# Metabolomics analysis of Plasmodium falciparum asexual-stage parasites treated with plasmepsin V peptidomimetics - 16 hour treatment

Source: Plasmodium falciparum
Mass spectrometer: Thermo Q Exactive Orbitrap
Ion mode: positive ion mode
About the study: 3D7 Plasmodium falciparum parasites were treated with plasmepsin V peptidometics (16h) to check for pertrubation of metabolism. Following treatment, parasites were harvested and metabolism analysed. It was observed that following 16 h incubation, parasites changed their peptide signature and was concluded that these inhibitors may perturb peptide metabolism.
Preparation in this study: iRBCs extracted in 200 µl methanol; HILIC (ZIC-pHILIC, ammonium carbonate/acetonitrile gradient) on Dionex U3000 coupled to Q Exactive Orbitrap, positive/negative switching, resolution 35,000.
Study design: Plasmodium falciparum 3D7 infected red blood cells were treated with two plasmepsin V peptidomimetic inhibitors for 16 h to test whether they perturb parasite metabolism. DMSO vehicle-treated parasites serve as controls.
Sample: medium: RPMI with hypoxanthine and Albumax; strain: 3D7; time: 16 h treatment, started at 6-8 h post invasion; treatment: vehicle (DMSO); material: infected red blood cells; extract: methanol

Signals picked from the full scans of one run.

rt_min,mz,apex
4.06,632.587,3.5e5
4.07,649.709,1.0e6
4.07,651.299,8.4e5
4.07,654.211,8.0e5
4.07,667.621,7.4e5
4.07,656.414,7.2e5
4.07,662.817,6.3e5
4.07,698.237,5.5e5
4.07,646.408,5.5e5
4.07,705.109,5.4e5
4.07,658.315,5.3e5
4.07,671.525,5.1e5
4.07,799.666,4.8e5
4.07,698.038,4.7e5
4.07,650.116,3.6e5
4.07,675.646,3.5e5
4.07,796.872,3.5e5
4.07,714.781,3.4e5
4.09,654.112,8.5e5
4.09,663.018,8.4e5
4.09,658.515,7.0e5
4.09,680.875,6.0e5
4.09,632.300,5.9e5
4.09,695.325,5.9e5
4.09,676.424,5.7e5
4.09,662.918,4.7e5
4.09,698.438,4.6e5
4.09,644.225,4.3e5
4.09,754.572,4.2e5
4.09,700.217,4.1e5
4.09,644.314,4.0e5
4.09,739.350,3.5e5
4.10,675.542,1.3e6
4.10,701.557,1.3e6
4.10,684.929,8.2e5
4.10,680.650,6.3e5
4.10,645.508,6.2e5
4.10,700.328,5.8e5
4.10,632.201,5.5e5
4.10,675.758,5.0e5
4.10,690.432,4.9e5
4.10,705.223,4.8e5
4.10,685.228,4.7e5
4.10,628.301,4.0e5
4.10,644.407,3.8e5
4.10,648.317,3.7e5
4.10,631.954,3.6e5
4.10,661.417,3.5e5
4.12,813.682,9.0e6
4.12,704.577,4.2e6
4.12,685.540,1.1e6
4.12,636.400,9.8e5
4.12,645.406,8.7e5
4.12,658.715,8.0e5
4.12,663.117,7.4e5
4.12,719.783,6.6e5
4.12,730.589,6.4e5
4.12,623.294,6.3e5
4.12,640.404,6.2e5
4.12,658.415,6.1e5
4.12,671.200,5.5e5
4.12,654.013,5.4e5
4.12,90.409,4.9e5
4.12,693.734,4.9e5
4.12,676.026,4.7e5
4.12,646.519,4.7e5
4.12,627.596,4.2e5
4.12,676.325,3.9e5
4.12,680.725,3.9e5
4.13,636.502,9.9e5
4.13,649.810,7.9e5
4.13,641.514,6.0e5
4.13,632.399,5.2e5
4.13,670.979,5.0e5
4.13,627.697,4.7e5
4.13,835.269,4.7e5
4.13,641.104,4.3e5
4.13,711.449,3.6e5
4.15,690.549,9.7e5
4.15,652.412,6.2e5
4.15,671.721,5.7e5
4.15,672.329,5.3e5
4.15,649.909,4.5e5
4.15,698.136,4.1e5
4.15,648.407,4.0e5
4.15,660.975,3.7e5
4.15,254.102,3.7e5
4.15,729.679,3.7e5
4.15,631.898,3.6e5
4.15,649.510,3.4e5
4.15,623.193,3.4e5
4.16,739.575,4.6e5
4.16,641.738,3.6e5
4.18,785.651,1.0e6
4.18,689.557,8.8e5
4.18,729.590,8.5e5
4.18,671.923,4.9e5
4.18,739.461,4.6e5
4.18,705.332,4.5e5
4.18,689.433,4.3e5
4.18,685.328,4.2e5
4.18,636.802,3.6e5
4.18,710.221,3.5e5
4.20,703.573,9.2e6
4.20,705.583,1.3e6
4.20,645.307,9.0e5
4.20,734.680,5.2e5
4.20,649.624,4.8e5
4.20,707.143,4.5e5
4.20,632.000,3.8e5
4.21,731.605,1.6e6
4.21,338.341,1.1e6
4.21,724.897,5.8e5
4.21,700.440,4.5e5
4.21,694.036,4.5e5
4.21,666.306,4.5e5
4.21,618.991,4.0e5
4.23,695.436,9.4e5
4.23,671.622,5.7e5
4.23,636.601,4.5e5
4.23,680.630,4.1e5
4.23,640.314,3.5e5
4.26,725.557,1.2e6
4.27,652.226,5.3e5
4.27,448.341,4.0e5
4.29,224.185,8.8e5
4.29,208.097,4.1e5
4.30,426.357,7.0e6
4.30,428.373,5.6e6
4.30,207.159,1.5e6
4.30,552.402,7.1e5
4.30,748.620,3.7e5
4.32,787.667,2.2e6
4.32,425.345,4.0e5
4.32,759.630,3.9e5
4.33,568.334,4.3e5
4.33,641.204,4.1e5
4.35,429.375,1.8e6
4.35,544.338,6.0e5
4.35,766.524,5.5e5
4.37,424.341,1.4e6
4.37,414.357,7.3e5
4.38,398.326,4.2e5
4.38,252.180,3.9e5
4.40,524.370,7.9e6
4.40,522.355,2.3e6
4.40,546.353,1.7e6
4.40,520.339,1.0e6
4.40,194.081,7.2e5
4.40,254.102,6.4e5
4.40,540.303,3.5e5
4.41,400.341,6.9e6
4.41,497.342,2.6e6
4.41,518.321,1.7e6
4.41,510.355,7.2e5
4.41,235.154,3.5e5
4.41,386.326,3.5e5
4.46,496.339,8.5e6
4.46,466.328,5.8e5
4.46,480.344,5.6e5
4.47,315.133,8.7e5
4.47,788.672,8.6e5
4.47,817.705,7.5e5
4.47,482.359,5.1e5
4.47,498.345,4.8e5
4.47,333.144,4.3e5
4.47,482.323,4.0e5
4.47,372.310,4.0e5
4.49,815.696,4.4e6
4.49,801.682,5.2e5
4.52,836.672,7.6e5
4.60,837.678,9.9e5
4.60,809.650,4.0e5
4.61,816.701,2.3e6
4.61,701.492,1.9e6
4.61,172.133,1.7e6
4.61,835.666,1.4e6
4.61,256.117,7.5e5
4.61,331.253,3.5e5
4.63,340.259,2.6e7
4.63,679.510,7.6e6
4.63,351.250,5.4e6
4.63,242.102,3.0e6
4.63,696.536,1.1e6
4.63,276.727,5.9e5
4.63,362.241,5.6e5
4.63,841.712,5.4e5
4.63,344.227,4.9e5
4.63,272.113,4.9e5
4.63,670.609,4.3e5
4.64,453.343,4.1e7
4.64,475.325,1.1e7
4.64,470.369,8.2e6
4.64,373.233,3.4e6
4.64,361.139,3.4e6
4.64,300.202,2.1e6
4.64,257.099,1.5e6
4.64,252.144,1.4e6
4.64,258.096,1.4e6
4.64,217.107,1.3e6
4.64,235.117,1.2e6
4.64,393.165,1.1e6
4.64,244.118,8.0e5
4.64,239.149,7.8e5
4.64,599.400,6.7e5
4.64,283.175,6.1e5
4.64,256.175,5.9e5
4.64,166.086,5.8e5
4.64,375.154,5.7e5
4.64,413.287,5.7e5
4.64,372.248,4.5e5
4.64,240.086,4.3e5
4.64,232.118,4.0e5
4.64,421.159,3.9e5
4.64,227.677,3.5e5
4.66,462.348,1.1e6
4.66,395.215,5.6e5
4.69,227.175,1.9e7
4.69,212.095,5.9e6
4.69,234.077,1.3e6
4.69,249.157,8.4e5
4.69,195.123,6.4e5
4.69,198.076,6.2e5
4.69,369.351,5.5e5
4.69,230.102,4.4e5
4.70,349.264,1.6e6
4.75,464.882,5.3e5
4.80,340.881,1.4e6
4.80,252.928,6.3e5
4.83,296.918,1.4e6
4.83,649.631,5.5e5
4.86,212.936,4.3e5
4.86,694.846,3.9e5
4.86,274.934,3.7e5
4.87,128.953,9.0e6
4.89,274.910,2.0e6
4.89,446.845,6.3e5
4.89,778.828,3.5e5
4.90,380.874,8.0e5
4.94,526.883,9.9e5
4.94,171.113,4.0e5
4.94,800.810,3.4e5
4.95,486.866,4.1e5
4.98,369.351,5.2e5
4.98,716.828,4.2e5
5.00,610.864,4.3e5
5.08,548.865,5.3e5
5.11,168.946,3.3e6
5.11,358.918,5.0e5
5.12,380.900,9.5e5
5.12,402.882,6.0e5
5.20,424.863,3.6e5
5.23,234.917,3.2e6
5.23,318.899,1.4e6
5.61,632.846,4.7e5
6.33,174.149,3.6e6
7.54,149.023,6.1e5
7.55,524.371,6.9e5
7.57,195.123,3.7e5
7.60,453.343,2.8e8
7.60,475.325,8.6e7
7.60,470.369,6.5e7
7.60,497.307,1.2e6
7.60,496.339,1.2e6
7.60,785.474,1.2e6
7.60,113.334,1.2e6
7.60,515.316,8.3e5
7.60,581.290,7.9e5
7.60,289.149,5.4e5
7.60,435.333,5.3e5
7.62,679.510,1.2e8
7.62,701.492,8.0e7
7.62,227.175,5.8e7
7.62,696.536,1.9e7
7.62,249.157,5.9e6
7.62,247.166,2.0e6
7.62,723.473,1.5e6
7.62,355.063,1.2e6
7.62,151.096,6.6e5
7.62,271.139,5.3e5
7.62,209.165,4.7e5
7.62,124.087,4.6e5
7.62,399.026,4.4e5
7.63,174.149,1.1e8
7.63,453.844,3.1e6
7.63,257.099,2.0e6
7.63,464.334,1.8e6
7.63,362.240,1.8e6
7.63,196.131,1.4e6
7.63,368.425,6.6e5
7.63,218.112,4.9e5
7.63,100.112,4.6e5
7.65,340.259,7.4e7
7.65,351.250,1.8e7
7.65,615.178,1.9e6
7.65,123.055,1.1e6
7.65,246.170,1.0e6
7.65,298.096,9.5e5
7.65,206.042,8.4e5
7.65,413.287,7.9e5
7.65,217.107,7.5e5
7.65,198.076,6.9e5
7.65,837.678,5.7e5
7.65,331.253,5.5e5
7.65,361.139,4.8e5
7.65,250.006,4.8e5
7.65,252.144,4.8e5
7.65,226.180,4.1e5
7.66,815.697,1.1e6
7.66,691.417,1.1e6
7.66,276.727,9.0e5
7.68,252.928,5.0e5
7.68,669.436,4.7e5
7.74,464.882,4.3e5
7.79,402.882,4.9e5
7.83,196.064,4.6e5
7.85,170.081,4.0e6
7.87,800.810,4.1e5
7.88,235.074,7.4e5
7.88,446.845,5.7e5
7.91,358.918,4.1e5
7.93,168.065,9.3e5
8.01,234.917,2.6e6
8.01,274.910,1.6e6
8.01,318.899,1.1e6
8.01,610.864,3.6e5
8.02,168.946,2.7e6
8.13,232.154,4.0e5
8.13,212.936,3.8e5
8.15,526.883,7.7e5
8.18,296.918,1.1e6
8.20,263.139,4.8e5
8.21,716.828,4.2e5
8.26,247.144,2.0e7
8.26,188.070,1.3e6
8.51,220.118,1.0e6
8.56,268.104,3.5e5
9.06,345.086,5.3e5
9.11,218.138,3.0e6
9.11,136.062,6.7e5
9.11,215.048,5.2e5
9.24,241.154,6.0e6
9.27,130.159,1.2e6
9.37,229.154,4.1e6
9.37,114.066,4.5e5
9.65,203.102,4.8e5
9.65,349.264,3.6e5
9.71,166.086,5.4e6
9.71,224.128,1.0e6
9.71,120.081,8.9e5
9.71,188.068,3.8e5
9.78,167.089,5.4e5
9.81,276.101,1.7e6
9.81,244.111,8.1e5
9.82,171.113,3.9e5
9.87,159.027,6.6e6
9.87,262.164,1.3e6
9.89,137.046,2.7e7
9.89,295.066,9.3e5
9.89,138.043,4.6e5
9.89,182.103,4.5e5
9.93,383.137,3.5e5
10.17,144.102,1.2e6
10.19,616.175,1.8e6
10.19,86.096,5.2e5
10.20,130.050,7.7e6
10.20,152.032,4.7e5
10.26,86.096,6.9e5
10.30,133.105,6.6e5
10.31,617.178,7.3e5
10.33,684.580,3.5e5
10.34,204.123,4.2e7
10.34,132.102,9.7e6
10.34,272.106,1.1e6
10.36,276.100,4.2e5
10.37,154.084,8.0e5
10.39,370.200,3.0e6
10.42,292.132,7.9e5
10.45,239.145,9.3e5
10.47,323.062,1.2e6
10.48,389.033,5.6e5
10.48,715.302,3.9e5
10.48,239.196,3.8e5
10.50,737.785,3.6e5
10.51,239.105,2.6e8
10.51,261.087,4.2e7
10.51,477.204,3.0e7
10.51,499.186,1.5e7
10.51,737.284,4.4e6
10.51,283.069,4.1e6
10.51,99.092,7.6e5
10.51,543.150,6.3e5
10.51,618.233,5.8e5
10.51,759.264,5.1e5
10.51,186.112,4.1e5
10.53,521.168,1.1e6
10.56,239.095,4.3e6
10.56,284.163,1.4e6
10.56,450.193,1.4e6
10.56,975.380,5.4e5
